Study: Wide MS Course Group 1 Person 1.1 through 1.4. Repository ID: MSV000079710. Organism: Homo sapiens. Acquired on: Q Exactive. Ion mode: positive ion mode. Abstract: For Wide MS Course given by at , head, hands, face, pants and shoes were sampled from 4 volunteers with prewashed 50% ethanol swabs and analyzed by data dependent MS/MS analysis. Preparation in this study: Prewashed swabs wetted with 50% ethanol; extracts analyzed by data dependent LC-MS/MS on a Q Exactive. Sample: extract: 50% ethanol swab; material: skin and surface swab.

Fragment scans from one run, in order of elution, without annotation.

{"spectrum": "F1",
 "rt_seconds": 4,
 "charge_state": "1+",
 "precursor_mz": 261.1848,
 "msms": {"84.0287": 52, "116.0543": 74, "149.0255": 314, "258.2849": 47, "261.1844": 999}}

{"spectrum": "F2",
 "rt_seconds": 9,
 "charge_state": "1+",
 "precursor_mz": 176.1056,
 "msms": {"78.9536": 40, "82.0532": 367, "86.0246": 49, "88.0221": 283, "91.0551": 41, "93.0455": 39, "94.0540": 227, "95.0618": 251, "101.9515": 41, "107.0502": 58, "108.0697": 196, "109.0726": 39, "121.0663": 36, "134.0713": 377, "135.0792": 999, "136.0862": 38, "149.0615": 66, "149.0984": 58, "161.0829": 57, "176.1055": 669}}

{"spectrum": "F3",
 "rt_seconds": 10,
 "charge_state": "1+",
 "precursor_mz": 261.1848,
 "msms": {"97.1094": 36, "109.9334": 46, "116.0541": 60, "149.0144": 70, "149.0253": 310, "203.1093": 46, "205.1259": 68, "216.9213": 45, "261.1848": 999}}

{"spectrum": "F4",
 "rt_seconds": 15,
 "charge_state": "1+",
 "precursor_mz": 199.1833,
 "msms": {"79.0551": 51, "81.0712": 81, "83.0868": 267, "85.0661": 66, "86.0001": 51, "91.0705": 57, "93.0712": 94, "95.0507": 267, "95.0869": 217, "97.0659": 96, "97.1021": 215, "99.0451": 75, "99.0816": 69, "100.0762": 714, "102.0931": 49, "107.0870": 99, "109.0664": 52, "109.1021": 194, "111.0818": 55, "111.1184": 250, "114.0562": 116, "123.0826": 67, "135.0815": 86, "139.0768": 127, "140.0485": 93, "141.0557": 96, "153.0920": 71, "163.0772": 78, "163.1495": 92, "167.0360": 74, "169.0494": 387, "181.0885": 290, "199.1813": 999}}

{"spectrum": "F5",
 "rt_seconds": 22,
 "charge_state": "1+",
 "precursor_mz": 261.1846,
 "msms": {"110.8431": 51, "116.0548": 57, "121.8879": 48, "149.0253": 301, "183.1984": 48, "205.1244": 79, "261.1848": 999}}

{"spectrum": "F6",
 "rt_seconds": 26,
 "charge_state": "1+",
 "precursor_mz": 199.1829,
 "msms": {"81.0712": 242, "83.0868": 298, "85.0660": 99, "93.0710": 122, "95.0506": 250, "95.0869": 239, "97.0658": 72, "97.1024": 92, "100.0762": 739, "107.0871": 90, "109.1022": 112, "111.0460": 54, "111.0821": 78, "111.1185": 333, "113.0247": 72, "114.0563": 62, "121.0665": 53, "121.1023": 92, "123.0460": 58, "123.1185": 89, "127.1137": 57, "135.0817": 131, "139.0765": 105, "140.0481": 130, "141.0562": 246, "153.0925": 79, "163.0768": 86, "163.1493": 93, "169.0494": 556, "181.0886": 380, "199.1807": 999}}

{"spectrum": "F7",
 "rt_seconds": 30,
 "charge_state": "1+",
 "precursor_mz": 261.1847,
 "msms": {"76.8713": 46, "149.0247": 112, "214.0979": 47, "261.1844": 999}}

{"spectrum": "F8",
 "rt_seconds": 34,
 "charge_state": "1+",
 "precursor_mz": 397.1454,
 "msms": {"84.0455": 25, "104.1079": 16, "106.0508": 19, "110.0662": 18, "110.0730": 74, "113.0359": 32, "120.0810": 581, "121.0855": 26, "136.0773": 91, "139.0524": 15, "147.0590": 22, "149.0615": 17, "166.0862": 577, "167.0912": 53, "173.0139": 20, "182.0841": 84, "184.0748": 16, "191.0818": 16, "193.0990": 18, "193.2314": 16, "217.0826": 22, "223.0842": 16, "234.9930": 20, "253.2864": 20, "268.0841": 27, "357.0324": 18, "397.1465": 999}}

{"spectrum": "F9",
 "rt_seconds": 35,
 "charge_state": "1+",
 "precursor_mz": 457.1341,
 "msms": {"86.0974": 15, "116.0721": 21, "120.0808": 210, "166.0860": 215, "237.0296": 16, "241.1080": 16, "306.1658": 14, "317.0889": 21, "322.0422": 14, "325.0904": 17, "334.1859": 14, "453.1183": 12, "457.1310": 999}}

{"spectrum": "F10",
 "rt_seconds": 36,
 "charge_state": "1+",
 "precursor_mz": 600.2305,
 "msms": {"120.0810": 990, "121.0843": 109, "149.0612": 26, "166.0862": 999, "167.0897": 111}}

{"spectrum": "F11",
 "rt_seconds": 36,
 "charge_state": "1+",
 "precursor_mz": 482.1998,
 "msms": {"120.0810": 999, "121.0844": 100, "131.0507": 31, "166.0862": 806, "167.0898": 105, "171.0679": 27}}

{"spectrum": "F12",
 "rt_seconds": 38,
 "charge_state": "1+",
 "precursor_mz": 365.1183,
 "msms": {"85.0297": 48, "97.0297": 50, "99.0452": 61, "101.0615": 54, "106.8789": 52, "110.0726": 191, "113.0611": 49, "117.0095": 52, "120.0825": 342, "123.0452": 95, "125.0379": 53, "129.1037": 74, "136.0767": 73, "137.0606": 72, "155.0727": 61, "156.0791": 52, "166.0886": 269, "167.0715": 119, "188.0703": 472, "203.1053": 75, "205.0994": 105, "221.1060": 75, "230.0831": 127, "281.1529": 84, "311.1982": 55, "365.1204": 999}}

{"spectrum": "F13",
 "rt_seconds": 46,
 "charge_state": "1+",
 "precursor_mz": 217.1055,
 "msms": {"81.0712": 41, "83.0504": 24, "84.0455": 19, "84.9610": 55, "86.0978": 47, "87.0452": 39, "93.0708": 19, "95.0507": 83, "97.0662": 45, "99.0445": 87, "109.0657": 20, "111.0820": 53, "130.9800": 19, "131.0031": 62, "132.1037": 51, "133.0189": 77, "135.0814": 32, "139.0771": 44, "149.0123": 111, "151.0295": 43, "153.0928": 40, "155.0720": 21, "158.9758": 19, "163.0766": 19, "173.1302": 19, "174.1045": 50, "177.0092": 39, "181.0884": 37, "189.0090": 20, "189.0463": 121, "191.0590": 237, "194.9435": 144, "201.0454": 19, "207.0560": 34, "209.0703": 75, "217.1046": 999}}

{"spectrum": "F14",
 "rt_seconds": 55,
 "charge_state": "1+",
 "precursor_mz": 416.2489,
 "msms": {"81.0347": 83, "85.0216": 52, "85.0297": 120, "87.0451": 90, "89.0611": 999, "90.0641": 54, "97.0299": 677, "99.0450": 172, "107.0715": 124, "120.0668": 91, "125.0609": 82, "127.0404": 201, "129.0562": 258, "131.0717": 86, "133.0859": 755, "135.9144": 53, "141.0545": 592, "143.1083": 88, "151.0985": 686, "153.0563": 288, "171.0676": 438, "177.1132": 163, "182.9708": 57, "183.1145": 80, "185.0810": 847, "186.0868": 93, "189.0896": 66, "195.1228": 414, "202.0170": 57, "215.0914": 852, "217.1092": 72, "255.1744": 63, "261.1368": 70, "273.1358": 76, "303.1475": 76, "339.1651": 556}}

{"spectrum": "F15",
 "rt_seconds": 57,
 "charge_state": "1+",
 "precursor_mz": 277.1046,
 "msms": {"80.9460": 12, "83.0503": 16, "85.0297": 14, "95.0505": 18, "97.0297": 82, "97.0665": 16, "99.0452": 20, "107.0868": 17, "109.0661": 23, "113.0615": 15, "116.0718": 24, "125.0974": 15, "127.0769": 13, "129.1031": 14, "138.8303": 14, "143.1079": 23, "144.1040": 71, "149.0253": 120, "151.0767": 16, "167.0721": 23, "171.0865": 24, "180.0925": 16, "199.0663": 16, "203.0229": 99, "205.0747": 21, "221.0359": 58, "249.0878": 16, "259.1196": 89, "277.1039": 999}}

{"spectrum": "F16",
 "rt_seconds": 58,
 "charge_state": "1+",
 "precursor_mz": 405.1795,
 "msms": {"139.0407": 23, "167.0723": 31, "177.0575": 21, "181.0541": 25, "199.0639": 350, "200.0709": 37, "217.0745": 591, "218.0778": 67, "227.0587": 173, "227.0916": 37, "235.0891": 79, "245.0349": 30, "245.0694": 999, "246.0726": 123, "263.0800": 143, "323.1519": 35, "341.1626": 82, "359.1739": 98, "360.1830": 21}}

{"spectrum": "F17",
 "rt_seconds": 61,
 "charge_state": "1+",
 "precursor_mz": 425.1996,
 "msms": {"125.0974": 11, "143.1089": 10, "150.0306": 9, "177.7874": 7, "182.0378": 8, "184.0753": 7, "188.0722": 13, "199.0667": 29, "217.0777": 52, "257.0838": 31, "267.0704": 41, "285.0757": 153, "303.0891": 29, "325.1106": 15, "339.1244": 26, "343.1212": 16, "357.1391": 9, "379.0892": 11, "391.1609": 32, "409.1649": 244, "425.1992": 999}}

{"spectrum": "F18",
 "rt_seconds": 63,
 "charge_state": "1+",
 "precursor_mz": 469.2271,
 "msms": {"123.0456": 48, "139.0392": 101, "165.0559": 18, "181.0511": 17, "188.0728": 17, "235.8204": 9, "243.0884": 12, "245.0720": 17, "291.0913": 55, "469.2252": 999}}

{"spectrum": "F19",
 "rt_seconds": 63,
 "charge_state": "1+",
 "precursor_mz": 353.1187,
 "msms": {"84.9604": 24, "87.9886": 23, "114.0931": 29, "119.8847": 20, "120.0817": 38, "123.9826": 24, "125.0884": 19, "125.0975": 87, "134.9989": 39, "143.1080": 35, "161.0158": 22, "163.0289": 25, "230.7965": 26, "251.0130": 110, "308.9039": 31, "353.1204": 999}}

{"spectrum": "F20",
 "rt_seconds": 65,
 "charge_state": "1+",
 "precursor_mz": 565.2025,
 "msms": {"144.0810": 25, "146.0599": 190, "159.0917": 27, "188.0705": 999, "189.0740": 127, "205.0971": 310, "206.1007": 45}}

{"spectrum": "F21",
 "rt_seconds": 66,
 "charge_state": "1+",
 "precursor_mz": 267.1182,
 "msms": {"81.0708": 63, "85.0295": 87, "93.0711": 85, "95.0504": 115, "95.0869": 72, "96.0820": 116, "97.0657": 61, "99.0452": 98, "99.0817": 73, "105.0711": 66, "107.0867": 107, "109.0665": 81, "114.0925": 178, "116.9676": 58, "120.0812": 595, "121.0666": 71, "123.0817": 61, "125.0616": 63, "125.0973": 113, "136.0636": 214, "137.0611": 114, "143.1084": 60, "166.0885": 999, "167.0919": 82, "180.1042": 66, "182.0177": 158, "208.1001": 59, "209.0800": 94, "221.1320": 77, "223.0301": 80, "226.0076": 86, "244.0188": 83, "244.8883": 119, "251.1278": 69, "257.0844": 113, "262.9700": 83}}

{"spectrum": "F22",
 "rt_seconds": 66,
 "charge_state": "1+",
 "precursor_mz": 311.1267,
 "msms": {"84.9611": 134, "114.0916": 67, "188.0594": 91, "198.0466": 163, "206.0721": 30, "216.0541": 999, "217.0573": 95, "234.0648": 220, "246.9989": 39, "265.0054": 122}}

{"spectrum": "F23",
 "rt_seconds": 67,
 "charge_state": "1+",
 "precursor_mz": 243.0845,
 "msms": {"81.0711": 127, "84.9611": 147, "85.0295": 100, "95.0506": 130, "97.0296": 51, "97.0661": 59, "99.0452": 60, "102.0917": 284, "107.0865": 85, "109.0662": 116, "113.0610": 55, "123.0458": 115, "123.0814": 51, "123.1181": 98, "125.0975": 101, "139.0765": 51, "140.0471": 204, "151.0769": 60, "155.0701": 387, "165.0569": 120, "181.0520": 215, "185.0498": 51, "193.0511": 92, "193.1408": 127, "199.0642": 462, "202.1093": 51, "203.0616": 104, "207.0672": 51, "215.0592": 224, "217.0747": 914, "221.0367": 104, "225.0788": 98, "226.1559": 180, "227.0588": 201, "233.0721": 83, "243.0876": 999}}

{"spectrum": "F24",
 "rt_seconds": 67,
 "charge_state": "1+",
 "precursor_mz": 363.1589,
 "msms": {"102.0922": 14, "118.0673": 10, "146.0600": 64, "149.0246": 9, "151.0412": 29, "159.0927": 14, "167.0720": 16, "188.0705": 461, "189.0739": 56, "205.0970": 138, "249.0662": 10, "303.0906": 47, "303.1451": 10, "342.0718": 10, "360.0834": 10, "363.1621": 999}}

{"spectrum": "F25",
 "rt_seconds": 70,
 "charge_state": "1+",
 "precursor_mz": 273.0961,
 "msms": {"99.0453": 21, "114.0916": 146, "121.0286": 999, "122.0319": 96, "135.0668": 29, "139.0391": 48}}

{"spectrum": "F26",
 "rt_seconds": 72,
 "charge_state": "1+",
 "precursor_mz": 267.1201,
 "msms": {"81.0711": 11, "84.9609": 8, "85.0660": 8, "91.9046": 8, "93.0713": 9, "95.0503": 18, "95.0868": 18, "97.0663": 36, "99.0450": 26, "99.0816": 18, "107.0866": 8, "109.0658": 10, "111.0817": 15, "116.9675": 9, "120.0819": 10, "121.0660": 16, "123.0821": 62, "125.0611": 17, "135.0819": 13, "136.0633": 14, "141.0916": 25, "147.0814": 9, "161.0985": 10, "162.0928": 14, "167.1082": 10, "189.1295": 8, "208.0999": 11, "209.0822": 45, "227.0937": 10, "231.1396": 10, "241.0414": 11, "244.8885": 18, "245.0137": 30, "249.1512": 15, "251.1285": 8, "267.1200": 999}}

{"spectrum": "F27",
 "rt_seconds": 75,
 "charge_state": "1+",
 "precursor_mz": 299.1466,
 "msms": {"83.0502": 11, "85.0296": 10, "87.0455": 44, "88.9413": 10, "95.0503": 16, "97.0663": 16, "99.0453": 23, "107.0866": 12, "109.0658": 17, "114.0927": 14, "118.0877": 20, "133.0661": 12, "137.0605": 13, "141.0925": 22, "141.1036": 10, "171.9830": 11, "195.1008": 12, "205.1249": 10, "211.0091": 11, "225.1570": 12, "225.9005": 13, "226.0322": 11, "229.1577": 22, "251.1289": 38, "263.1355": 13, "269.1393": 10, "281.1080": 21, "281.1407": 109, "299.1463": 999}}

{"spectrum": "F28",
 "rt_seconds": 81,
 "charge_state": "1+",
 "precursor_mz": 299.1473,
 "msms": {"86.0974": 14, "87.0456": 57, "95.0503": 29, "95.0870": 19, "97.0661": 14, "99.0453": 64, "109.0662": 15, "116.0721": 63, "121.8547": 13, "123.0816": 23, "125.0980": 15, "131.0725": 15, "137.0611": 15, "151.0773": 12, "155.0722": 13, "169.0982": 17, "177.0925": 14, "199.0972": 13, "207.1044": 13, "214.0420": 13, "229.1583": 74, "251.1279": 21, "255.0585": 17, "267.0069": 15, "281.1359": 102, "299.1463": 999}}

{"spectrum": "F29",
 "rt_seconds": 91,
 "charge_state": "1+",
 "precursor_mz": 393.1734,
 "msms": {"86.0977": 7, "99.1183": 6, "120.0816": 12, "123.0456": 32, "130.9620": 6, "139.0401": 12, "147.0457": 7, "149.0233": 125, "150.0266": 69, "151.0286": 13, "151.0410": 89, "152.0335": 6, "152.0443": 33, "165.0572": 7, "167.0359": 7, "181.0515": 7, "227.0874": 8, "262.1242": 25, "303.0860": 94, "304.0889": 75, "315.0327": 6, "338.1779": 6, "340.8546": 5, "361.1538": 34, "393.1726": 999}}

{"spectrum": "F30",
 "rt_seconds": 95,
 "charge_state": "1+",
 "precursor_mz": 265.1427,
 "msms": {"93.0703": 310, "95.0496": 407, "105.0702": 438, "109.0650": 372, "111.0443": 304, "113.0600": 246, "119.0857": 582, "120.0809": 354, "121.0649": 439, "123.0805": 326, "131.0856": 289, "135.0804": 910, "137.0962": 217, "145.1012": 316, "147.0803": 429, "149.0961": 227, "157.1012": 274, "159.0804": 420, "159.1167": 515, "161.0960": 614, "165.0909": 565, "173.0962": 360, "173.1323": 333, "175.0753": 999, "175.1141": 511, "187.1115": 602, "189.0908": 219, "189.1302": 223, "193.0862": 295, "199.1117": 235, "201.1271": 468, "203.1063": 725, "211.1116": 340, "217.1223": 335, "229.1220": 424, "247.1327": 733}}

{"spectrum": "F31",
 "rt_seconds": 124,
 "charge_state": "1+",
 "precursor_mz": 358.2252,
 "msms": {"77.0059": 99, "89.0602": 44, "95.0163": 323, "121.0316": 47, "135.1169": 21, "145.0678": 261, "146.0705": 24, "147.0471": 230, "148.0499": 25, "165.0575": 26, "179.1065": 40, "189.0940": 999, "190.0963": 159, "191.0916": 29, "197.1170": 99, "277.1463": 538, "278.1487": 121, "279.1454": 23, "295.1568": 139, "296.1595": 34}}

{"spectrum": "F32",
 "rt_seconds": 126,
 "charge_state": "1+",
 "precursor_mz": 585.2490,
 "msms": {"139.0392": 31, "163.0274": 51, "181.0493": 50, "189.0429": 21, "207.0536": 56, "233.0679": 30, "251.0793": 23, "271.1119": 25, "277.1129": 49, "293.1248": 999, "294.1277": 51, "391.1270": 22, "541.2168": 106, "585.2502": 967}}

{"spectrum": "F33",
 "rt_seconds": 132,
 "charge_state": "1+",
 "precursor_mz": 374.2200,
 "msms": {"77.0059": 241, "89.0602": 35, "95.0163": 605, "96.0154": 29, "121.0317": 48, "145.0679": 999, "146.0702": 93, "147.0471": 442, "148.0488": 38, "165.0576": 34, "189.0940": 319, "190.0961": 49, "191.0736": 63, "233.1202": 151, "234.1226": 28, "277.1461": 21, "321.1724": 223, "322.1750": 56}}

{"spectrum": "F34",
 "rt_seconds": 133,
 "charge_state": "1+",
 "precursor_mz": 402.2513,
 "msms": {"77.0059": 151, "95.0163": 490, "96.0155": 25, "121.0317": 48, "145.0679": 999, "146.0705": 102, "147.0471": 419, "148.0492": 37, "165.0576": 33, "189.0940": 315, "190.0963": 50, "191.0735": 85, "233.1202": 208, "234.1225": 40, "277.1461": 30, "321.1724": 436, "322.1750": 105, "323.1736": 25}}

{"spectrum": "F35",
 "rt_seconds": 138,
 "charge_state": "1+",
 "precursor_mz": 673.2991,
 "msms": {"151.0403": 10, "163.0298": 38, "175.0391": 9, "177.0929": 8, "181.0523": 49, "189.0462": 7, "207.0574": 50, "231.0570": 12, "233.0727": 40, "251.0831": 15, "295.1006": 10, "315.1432": 13, "337.1510": 130, "337.6603": 60, "338.1583": 12, "359.1700": 15, "453.1736": 8, "605.5547": 8, "629.2694": 184, "634.5524": 11, "673.3024": 999}}

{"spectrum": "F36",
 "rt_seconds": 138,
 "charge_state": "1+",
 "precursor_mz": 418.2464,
 "msms": {"77.0060": 368, "78.0055": 20, "89.0602": 26, "95.0164": 520, "96.0154": 29, "117.0912": 25, "121.0317": 70, "145.0679": 561, "146.0703": 53, "147.0471": 999, "148.0489": 82, "149.0430": 24, "165.0577": 57, "167.0703": 21, "189.0940": 259, "190.0962": 35, "191.0733": 153, "233.1202": 37, "235.0993": 90, "277.1465": 26, "315.0859": 30, "330.1095": 50, "365.1987": 136, "366.2016": 40}}

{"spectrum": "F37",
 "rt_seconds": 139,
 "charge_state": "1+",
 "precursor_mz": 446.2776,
 "msms": {"77.0059": 192, "95.0163": 423, "96.0155": 23, "117.0911": 22, "121.0317": 70, "145.0679": 472, "146.0698": 45, "147.0471": 999, "148.0493": 86, "149.0432": 22, "165.0578": 84, "189.0941": 269, "190.0961": 38, "191.0733": 185, "192.0755": 24, "233.1201": 44, "235.0993": 118, "277.1463": 28, "365.1989": 253, "366.2015": 74, "446.2783": 30}}

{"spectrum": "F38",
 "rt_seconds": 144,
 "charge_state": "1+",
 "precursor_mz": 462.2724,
 "msms": {"77.0060": 281, "89.0602": 21, "95.0164": 364, "121.0318": 57, "145.0680": 264, "146.0702": 24, "147.0471": 999, "148.0487": 80, "165.0577": 50, "189.0941": 111, "191.0733": 222, "192.0753": 28, "235.0993": 49, "409.2250": 63}}

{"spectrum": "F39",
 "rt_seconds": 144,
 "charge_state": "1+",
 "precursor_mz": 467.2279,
 "msms": {"89.0592": 5, "449.2174": 108, "450.2201": 33, "451.2197": 6, "467.2281": 999}}

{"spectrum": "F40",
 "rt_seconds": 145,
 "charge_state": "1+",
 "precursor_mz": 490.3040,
 "msms": {"77.0060": 170, "95.0164": 358, "117.0911": 21, "121.0317": 61, "145.0679": 246, "146.0704": 24, "147.0472": 999, "148.0488": 82, "165.0577": 73, "189.0941": 114, "191.0733": 295, "192.0755": 37, "235.0993": 65, "279.1250": 23, "409.2249": 118, "410.2277": 42, "490.3063": 37}}
